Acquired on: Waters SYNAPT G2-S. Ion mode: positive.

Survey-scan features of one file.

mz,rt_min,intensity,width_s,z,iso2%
468.385,22.35,2.6e2,3,-,-
351.246,22.37,4.5e2,5,-,-
535.246,22.37,3.1e2,3,-,-
430.242,22.37,2.6e2,2,-,-
726.612,22.37,2.6e2,7,-,-
663.438,22.37,2.2e2,3,-,-
703.490,22.38,4.2e2,4,1,-
383.326,22.38,2.9e2,8,-,-
149.132,22.38,2.8e2,3,-,-
546.394,22.38,2.7e2,4,-,-
704.003,22.40,4.1e2,4,2,-
575.093,22.40,3.7e2,3,-,-
334.307,22.40,3.5e2,5,-,-
678.571,22.40,3.3e2,4,1,-
667.553,22.40,2.9e2,8,-,-
335.251,22.40,2.3e2,3,-,-
105.033,22.40,2.2e2,6,-,-
333.276,22.40,3.9e2,6,-,-
684.569,22.40,2.2e2,3,-,-
507.377,22.41,3.4e2,8,-,-
722.535,22.41,2.9e2,8,-,-
531.362,22.41,2.6e2,6,-,-
441.314,22.41,2.5e2,2,-,-
541.347,22.41,2.3e2,5,-,-
546.398,22.42,3.4e2,6,-,-
652.555,22.42,2.9e2,8,-,-
905.684,22.42,2.7e2,10,-,-
230.245,22.42,2.6e2,6,-,-
556.437,22.43,2.7e2,5,-,-
118.064,22.43,2.5e2,4,-,-
547.407,22.43,2.2e2,7,-,-
904.685,22.48,4.4e2,8,-,-
549.412,22.48,4.1e2,10,-,-
556.574,22.48,2.6e2,6,-,-
395.200,22.48,2.1e2,5,-,-
474.371,22.49,2.5e2,3,-,-
578.437,22.49,3.7e2,2,-,-
112.895,22.49,2.1e2,6,-,-
697.564,22.50,4.4e2,6,-,-
912.647,22.50,3.1e2,4,-,-
621.263,22.50,2.7e2,13,-,-
139.986,22.50,2.7e2,2,-,-
1020.768,22.50,2.5e2,3,-,-
431.307,22.50,2.3e2,7,-,-
325.210,22.50,3.3e2,6,-,-
670.495,22.50,2.7e2,2,-,-
595.309,22.51,3.7e2,4,-,-
698.572,22.51,3.1e2,7,-,-
496.567,22.52,4.6e2,2,-,-
566.381,22.52,3.8e2,4,-,-
637.233,22.52,2.9e2,3,-,-
544.382,22.52,2.4e2,2,-,-
468.383,22.53,2.7e2,3,-,-
684.565,22.53,2.4e2,1,-,-
722.536,22.53,3.4e2,2,-,-
670.503,22.53,2.2e2,2,-,-
597.328,22.53,2.5e2,4,-,-
568.923,22.54,3.5e2,7,-,-
643.306,22.54,2.3e2,10,-,-
546.453,22.54,2.2e2,5,-,-
469.349,22.54,3.8e2,3,-,-
560.408,22.54,2.9e2,4,-,-
626.473,22.55,3.3e2,3,-,-
691.477,22.55,2.2e2,4,-,-
579.309,22.55,3.1e2,10,-,-
326.302,22.55,2.7e2,4,-,-
551.386,22.56,4.2e2,2,-,-
622.464,22.56,4.1e2,5,1,-
675.665,22.56,3.8e2,4,-,-
726.612,22.56,3.6e2,4,-,-
1072.279,22.56,3.4e2,2,-,-
712.598,22.56,2.9e2,8,-,-
567.366,22.56,2.7e2,2,-,-
507.378,22.56,2.5e2,3,-,-
633.330,22.56,2.5e2,4,-,-
509.339,22.56,2.4e2,4,-,-
698.568,22.56,2.3e2,6,-,-
678.578,22.56,2.2e2,5,-,-
341.089,22.56,4.2e2,5,-,-
615.253,22.56,3.3e2,2,-,-
566.372,22.56,4.4e2,2,-,-
550.407,22.56,4.0e2,6,-,-
540.350,22.56,3.8e2,3,-,-
513.363,22.56,2.2e2,1,-,-
479.330,22.56,2.1e2,4,-,-
321.310,22.57,4.4e2,3,-,-
511.393,22.57,4.1e2,4,-,-
509.319,22.57,3.8e2,5,-,-
506.385,22.57,3.1e2,2,-,-
665.519,22.57,2.8e2,6,-,-
551.279,22.57,2.6e2,4,-,-
280.092,22.57,2.4e2,3,-,-
155.141,22.57,2.4e2,4,-,-
399.321,22.57,2.1e2,6,-,-
573.482,22.57,2.1e2,4,-,-
240.229,22.58,2.6e2,3,-,-
698.582,22.58,2.2e2,3,-,-
495.567,22.59,3.4e2,2,-,-
479.342,22.59,3.0e2,5,-,-
622.453,22.60,2.4e2,4,-,-
495.318,22.60,3.0e2,4,-,-
567.383,22.60,2.6e2,7,-,-
565.383,22.60,4.6e2,2,-,-
572.480,22.60,3.2e2,7,-,-
493.347,22.60,2.2e2,5,-,-
660.475,22.61,2.7e2,8,-,-
127.111,22.62,3.8e2,11,-,-
479.190,22.62,3.3e2,7,-,-
400.194,22.62,2.3e2,2,-,-
143.015,22.62,3.1e2,3,-,-
270.276,22.62,2.2e2,11,-,-
361.238,22.64,3.6e2,3,-,-
582.445,22.64,3.6e2,2,-,-
550.407,22.64,3.5e2,6,-,-
361.234,22.65,4.2e2,4,-,-
391.281,22.65,2.4e2,7,-,-
538.424,22.65,2.3e2,6,-,-
1136.844,22.65,3.7e2,4,-,-
730.556,22.65,2.6e2,6,-,-
592.114,22.65,3.2e2,2,-,-
339.340,22.65,2.7e2,5,-,-
413.293,22.65,2.4e2,3,-,-
651.563,22.65,2.4e2,3,-,-
645.322,22.65,2.1e2,9,-,-
513.366,22.66,2.3e2,1,-,-
569.425,22.66,3.3e2,8,-,-
597.326,22.66,2.3e2,3,-,-
637.235,22.66,2.3e2,5,-,-
373.305,22.66,3.8e2,4,-,-
133.062,22.66,2.5e2,4,-,-
1020.772,22.69,3.3e2,7,-,-
441.291,22.69,2.3e2,4,-,-
413.299,22.69,4.5e2,4,-,-
539.343,22.69,4.4e2,5,-,-
334.305,22.69,3.7e2,4,-,-
649.296,22.70,4.6e2,2,-,-
595.309,22.70,2.7e2,7,-,-
575.096,22.71,3.2e2,2,-,-
283.262,22.72,3.6e2,3,-,-
628.317,22.72,3.5e2,5,-,-
325.208,22.72,2.8e2,6,-,-
726.618,22.72,2.3e2,2,-,-
194.116,22.73,2.7e2,3,-,-
103.955,22.73,2.6e2,6,-,-
118.064,22.73,2.3e2,2,-,-
637.475,22.73,2.1e2,2,-,-
551.282,22.74,2.3e2,9,-,-
579.318,22.74,2.2e2,9,-,-
575.091,22.74,2.8e2,2,-,-
540.354,22.76,2.6e2,2,-,-
1137.846,22.76,2.4e2,13,-,-
489.298,22.77,3.0e2,6,-,-
642.506,22.78,2.6e2,3,-,-
628.307,22.78,2.3e2,3,-,-
629.323,22.78,2.2e2,4,-,-
230.139,22.78,2.2e2,2,-,-
328.254,22.78,3.7e2,5,-,-
357.287,22.78,2.4e2,5,-,-
133.062,22.78,2.3e2,16,-,-
597.324,22.79,3.7e2,5,-,-
633.322,22.80,3.6e2,4,-,-
427.277,22.80,3.0e2,3,-,-
333.333,22.81,3.5e2,2,-,-
513.366,22.81,4.7e2,3,-,-
569.426,22.82,2.7e2,1,-,-
333.329,22.82,3.5e2,1,-,-
622.329,22.82,2.2e2,3,-,-
100.510,22.82,2.3e2,3,-,-
380.203,22.82,2.1e2,1,-,-
578.443,22.83,3.9e2,2,-,-
341.092,22.83,3.3e2,2,-,-
338.339,22.83,3.3e2,1,-,-
593.434,22.83,2.2e2,2,-,-
341.172,22.83,3.0e2,2,-,-
478.183,22.84,2.3e2,2,-,-
650.300,22.84,2.5e2,2,-,-
145.953,22.84,2.6e2,7,-,-
354.190,22.85,2.7e2,1,-,-
616.446,22.85,2.9e2,1,-,-
645.323,22.85,2.7e2,4,-,-
621.317,22.85,2.9e2,2,-,-
545.454,22.85,2.6e2,1,-,-
595.314,22.86,3.4e2,1,-,-
478.178,22.86,2.3e2,2,-,-
577.944,22.86,3.5e2,2,-,-
341.174,22.87,3.3e2,1,-,-
101.964,22.87,3.0e2,5,-,-
595.306,22.87,2.6e2,2,-,-
252.857,22.87,3.6e2,2,-,-
615.450,22.88,4.1e2,1,-,-
538.359,22.88,3.0e2,4,-,-
413.262,22.88,3.0e2,1,-,-
313.330,22.88,2.7e2,4,-,-
597.320,22.88,2.2e2,1,-,-
577.302,22.88,3.6e2,5,-,-
254.851,22.88,2.5e2,4,-,-
216.911,22.89,2.9e2,4,-,-
198.937,22.89,4.5e2,4,-,-
594.332,22.89,2.3e2,4,-,-
110.008,22.90,3.2e2,5,-,-
224.853,22.90,2.3e2,3,-,-
124.963,22.90,2.1e2,4,-,-
99.512,22.94,4.0e2,5,-,-
295.190,22.94,3.9e2,6,-,-
206.886,22.94,3.7e2,4,-,-
229.890,22.94,3.4e2,5,-,-
228.932,22.94,2.2e2,4,-,-
184.882,22.94,2.2e2,5,-,-
70.980,22.94,3.8e2,3,-,-
170.927,22.94,3.5e2,5,-,-
464.798,22.94,3.2e2,2,-,-
194.857,22.94,3.2e2,4,-,-
140.916,22.94,3.0e2,4,-,-
224.855,22.94,2.2e2,2,-,-
322.211,22.95,3.3e2,5,-,-
364.840,22.95,2.3e2,4,-,-
336.841,22.95,3.6e2,1,-,-
197.914,22.95,3.1e2,1,-,-
182.960,22.95,2.7e2,1,-,-
425.146,22.95,2.1e2,2,-,-
665.263,22.95,3.0e2,1,-,-
222.859,22.96,4.0e2,6,-,-
593.433,22.96,3.1e2,1,-,-
142.975,22.96,2.8e2,2,-,-
659.273,22.96,2.3e2,7,-,-
308.844,22.96,2.9e2,2,-,-
184.884,22.96,2.8e2,8,-,-
117.953,22.96,2.8e2,1,-,-
158.926,22.96,4.3e2,5,-,-
198.939,22.96,3.9e2,2,-,-
130.932,22.97,3.9e2,3,-,-
282.902,22.97,3.7e2,5,-,-
194.860,22.97,2.9e2,2,-,-
74.930,22.97,2.6e2,2,-,-
216.913,22.97,2.2e2,2,-,-
649.280,22.97,2.9e2,3,-,-
238.882,22.98,3.1e2,6,-,-
140.995,22.98,2.3e2,8,-,-
171.148,22.98,2.9e2,2,-,-
593.935,22.99,2.4e2,4,-,-
627.315,23.00,3.6e2,2,-,-
631.273,23.00,2.5e2,4,-,-
593.437,23.00,2.8e2,3,-,-
139.922,23.01,2.2e2,2,-,-
182.960,23.01,3.2e2,1,-,-
117.954,23.01,3.0e2,2,-,-
151.949,23.01,2.9e2,1,-,-
594.333,23.01,3.8e2,4,-,-
232.891,23.02,2.8e2,1,-,-
218.911,23.02,2.4e2,2,-,-
577.944,23.02,2.2e2,1,-,-
595.308,23.02,2.3e2,4,-,-
279.088,23.03,3.3e2,3,-,-
88.004,23.03,2.3e2,1,-,-
341.087,23.03,3.4e2,2,-,-
171.147,23.03,3.0e2,2,-,-
593.435,23.04,3.3e2,2,-,-
612.354,23.04,2.1e2,2,-,-
341.091,23.04,3.5e2,3,-,-
631.282,23.05,2.5e2,2,-,-
649.292,23.05,2.5e2,1,-,-
135.925,23.06,3.2e2,1,-,-
232.888,23.07,3.8e2,1,-,-
627.313,23.07,3.7e2,1,-,-
341.092,23.07,3.9e2,2,-,-
577.300,23.08,2.7e2,3,-,-
595.327,23.08,2.5e2,5,-,-
182.960,23.09,2.8e2,1,-,-
615.317,23.09,2.6e2,2,-,-
316.145,23.09,2.6e2,1,-,-
569.298,23.09,2.6e2,2,-,-
104.008,23.10,3.2e2,5,-,-
137.963,23.10,3.1e2,2,-,-
106.004,23.10,3.0e2,2,-,-
649.294,23.10,2.4e2,4,-,-
133.063,23.10,2.1e2,3,-,-
595.314,23.11,2.9e2,5,-,-
100.957,23.11,2.9e2,3,-,-
194.117,23.11,2.2e2,1,-,-
621.327,23.12,3.4e2,4,1,-
627.315,23.12,2.4e2,6,-,-
645.324,23.12,2.2e2,2,-,-
194.934,23.15,2.4e2,5,-,-
97.991,23.16,3.1e2,1,-,-
136.061,23.16,2.6e2,3,-,-
595.335,23.16,3.9e2,2,-,-
631.278,23.17,2.8e2,4,-,-
115.956,23.18,4.3e2,2,-,-
230.887,23.18,3.8e2,6,-,-
595.327,23.18,3.5e2,2,-,-
133.930,23.18,3.0e2,6,-,-
284.291,23.18,2.2e2,1,-,-
106.003,23.20,3.9e2,2,-,-
171.147,23.20,3.3e2,2,-,-
341.092,23.22,4.6e2,1,-,-
615.313,23.22,3.8e2,4,-,-
171.147,23.23,3.4e2,1,-,-
319.949,23.23,2.7e2,2,-,-
595.319,23.24,2.5e2,3,-,-
132.002,23.24,2.3e2,2,-,-
621.322,23.24,2.6e2,3,-,-
147.030,23.24,2.6e2,2,-,-
631.276,23.25,4.1e2,2,-,-
133.928,23.26,4.1e2,1,-,-
99.513,23.26,2.3e2,1,-,-
214.915,23.28,3.9e2,5,-,-
133.928,23.28,3.1e2,3,-,-
246.859,23.29,3.7e2,1,-,-
147.030,23.29,3.2e2,1,-,-
106.004,23.29,3.4e2,2,-,-
144.981,23.29,2.3e2,3,-,-
133.062,23.30,2.2e2,2,-,-
393.999,23.30,2.2e2,2,-,-
284.294,23.31,2.1e2,3,-,-
230.888,23.31,3.4e2,7,-,-
411.019,23.32,3.3e2,1,2,-
615.306,23.32,2.3e2,2,-,-
246.858,23.33,3.4e2,5,-,-
261.906,23.33,2.6e2,5,-,-
393.999,23.35,3.3e2,3,-,-
341.088,23.35,2.8e2,4,-,-
411.013,23.37,2.6e2,3,-,-
437.975,23.37,2.3e2,4,-,-
126.970,23.38,4.6e2,9,-,-
172.975,23.38,4.5e2,1,-,-
132.003,23.38,2.6e2,1,-,-
275.884,23.38,2.1e2,3,-,-
136.061,23.39,2.8e2,8,-,-
106.003,23.40,4.1e2,2,-,-
437.971,23.40,2.9e2,6,-,-
239.856,23.41,2.9e2,2,-,-
133.930,23.41,2.2e2,5,-,-
135.926,23.42,2.2e2,1,-,-
279.093,23.42,2.8e2,1,-,-
127.978,23.42,2.6e2,3,-,-
261.905,23.43,2.8e2,5,-,-
114.970,23.43,2.6e2,4,-,-
246.861,23.43,2.5e2,3,-,-
141.983,23.43,2.5e2,1,-,-
295.849,23.43,2.2e2,2,-,-
319.950,23.44,2.9e2,2,-,-
137.964,23.44,2.1e2,2,-,-
138.988,23.45,2.6e2,2,-,-
382.783,23.45,2.2e2,2,-,-
172.975,23.46,4.3e2,2,-,-
267.851,23.47,2.7e2,3,-,-
251.878,23.47,2.5e2,1,-,-
201.885,23.47,2.2e2,5,-,-
230.889,23.49,2.7e2,2,-,-
411.015,23.49,3.9e2,2,-,-
319.950,23.49,2.6e2,1,-,-
382.785,23.49,2.2e2,2,-,-
293.851,23.50,4.2e2,4,-,-
347.813,23.50,2.2e2,2,-,-
115.956,23.51,3.9e2,2,-,-
194.933,23.51,2.4e2,2,-,-
97.961,23.51,2.2e2,5,-,-
90.977,23.52,2.4e2,1,-,-
408.785,23.53,2.7e2,1,-,-
106.004,23.53,2.6e2,1,-,-
319.949,23.53,2.4e2,1,-,-
295.848,23.53,2.1e2,2,-,-
133.927,23.53,3.6e2,2,-,-
643.870,23.54,2.2e2,4,-,-
138.990,23.55,2.6e2,2,-,-
124.955,23.56,2.2e2,4,-,-
239.858,23.57,2.2e2,4,-,-
194.116,23.60,2.2e2,4,-,-
341.089,23.60,2.2e2,4,-,-
237.860,23.61,2.6e2,4,-,-
594.338,23.61,2.5e2,3,-,-
249.885,23.61,2.8e2,1,-,-
144.980,23.61,2.2e2,4,-,-
100.956,23.61,2.9e2,4,-,-
235.906,23.61,2.3e2,3,-,-
275.885,23.61,2.3e2,8,-,-
259.890,23.62,2.5e2,1,-,-
382.781,23.62,2.3e2,1,-,-
261.907,23.62,2.7e2,1,-,-
258.888,23.62,2.5e2,2,-,-
131.949,23.62,3.6e2,6,-,-
453.778,23.62,3.0e2,1,-,-
172.975,23.63,4.1e2,5,-,-
411.015,23.63,3.8e2,5,-,-
195.910,23.63,3.2e2,2,-,-
209.925,23.63,2.3e2,6,-,-
139.987,23.63,4.6e2,10,-,-
392.813,23.63,4.6e2,2,-,-
125.985,23.63,4.3e2,3,-,-
436.464,23.63,2.8e2,2,-,-
258.884,23.64,3.9e2,2,-,-
436.471,23.64,3.2e2,2,-,-
261.903,23.65,2.3e2,1,-,-
214.915,23.65,2.9e2,3,-,-
246.860,23.65,3.8e2,3,-,-
437.971,23.66,4.4e2,2,-,-
145.034,23.66,2.4e2,2,-,-
277.880,23.66,3.2e2,2,-,-
102.013,23.66,2.6e2,1,-,-
138.988,23.66,2.1e2,2,-,-
